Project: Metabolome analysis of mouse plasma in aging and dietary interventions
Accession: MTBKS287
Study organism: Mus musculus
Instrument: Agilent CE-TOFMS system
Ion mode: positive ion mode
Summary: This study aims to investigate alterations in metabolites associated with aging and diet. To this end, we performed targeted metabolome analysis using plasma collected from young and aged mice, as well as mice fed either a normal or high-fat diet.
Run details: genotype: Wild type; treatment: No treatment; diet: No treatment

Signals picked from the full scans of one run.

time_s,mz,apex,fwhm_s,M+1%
1305,66.160,1.3e4,5,-
1305,66.888,3.5e3,3,-
1305,66.907,3.5e3,7,-
1305,116.996,6.0e3,10,-
1305,162.995,4.2e3,21,-
1306,135.027,3.5e3,14,-
1309,66.634,4.5e3,7,-
1310,68.023,4.1e3,11,-
1310,67.030,3.2e3,5,-
1311,297.239,3.1e3,4,-
1311,153.031,6.6e3,7,-
1313,66.181,1.3e4,7,-
1313,65.939,9.6e3,6,-
1313,107.069,4.0e3,17,-
1313,66.870,3.7e3,9,-
1313,182.033,3.3e3,25,-
1314,297.245,2.7e3,7,-
1315,66.028,8.7e3,5,-
1315,67.361,2.6e3,8,-
1316,162.990,3.7e3,10,-
1317,97.171,8.8e3,208,-
1317,97.243,2.7e3,7,-
1317,55.037,1.1e4,40,-
1317,66.464,5.7e3,9,-
1319,66.493,5.3e3,6,-
1319,67.204,3.1e3,5,-
1319,66.024,9.1e3,7,-
1320,66.804,3.9e3,7,-
1320,297.239,2.7e3,9,-
1320,68.076,2.6e3,5,-
1321,68.997,5.3e3,11,-
1323,87.080,2.9e3,67,-
1324,66.352,6.3e3,5,-
1324,66.568,4.9e3,6,-
1325,66.230,8.6e3,8,-
1325,116.991,6.1e3,5,-
1325,162.990,5.3e3,17,-
1325,135.027,3.3e3,37,-
1326,66.408,6.0e3,5,-
1327,153.031,6.6e3,15,-
1327,64.980,2.8e3,7,-
1328,164.984,2.7e3,59,-
1331,66.502,5.2e3,7,-
1331,66.691,4.6e3,5,-
1332,116.996,5.7e3,35,-
1334,153.035,6.9e3,23,-
1334,487.366,3.0e3,7,-
1335,68.022,4.0e3,19,-
1336,182.033,3.3e3,11,-
1336,97.211,2.6e3,4,-
1337,153.031,6.4e3,18,-
1337,66.253,7.7e3,5,-
1338,65.939,9.6e3,7,-
1339,66.181,1.3e4,5,-
1339,162.995,3.5e3,10,-
1339,67.219,3.0e3,6,-
1342,153.035,6.5e3,5,-
1343,68.023,3.8e3,3,-
1343,107.072,3.6e3,41,-
1343,68.076,2.7e3,5,-
1343,311.254,4.6e3,19,-
1343,66.742,4.1e3,4,-
1344,66.436,5.7e3,4,-
1345,93.049,3.1e3,12,-
1346,125.039,3.1e3,245,-
1346,97.216,2.7e3,7,-
1347,68.021,3.9e3,8,-
1347,297.245,2.6e3,18,-
1348,425.219,7.1e3,141,-
1348,182.032,3.0e3,11,-
1348,67.261,2.8e3,5,-
1348,83.149,2.8e3,25,-
1349,66.019,8.9e3,4,-
1349,413.330,3.2e3,6,-
1350,162.995,3.9e3,6,-
1351,66.211,9.6e3,5,-
1351,183.211,2.7e3,29,-
1354,66.191,1.3e4,6,-
1354,93.052,3.4e3,9,-
1356,67.266,2.8e3,7,-
1357,162.990,5.3e3,17,-
1357,135.023,3.5e3,3,-
1357,66.160,1.3e4,9,-
1357,66.813,3.8e3,4,-
1357,297.245,2.8e3,19,-
1359,51.105,2.7e3,31,-
1360,67.002,3.1e3,8,-
1361,116.996,5.8e3,17,-
1361,182.038,3.2e3,19,-
1363,66.160,1.3e4,6,-
1363,385.291,2.9e3,59,-
1365,66.964,3.5e3,5,-
1366,135.027,3.2e3,31,-
1367,93.052,3.0e3,13,-
1369,129.033,5.2e3,1081,-
1369,66.851,3.8e3,7,-
1369,67.195,3.1e3,5,-
1369,97.202,2.7e3,7,-
1369,65.939,1.0e4,19,-
1371,487.358,3.2e3,218,-
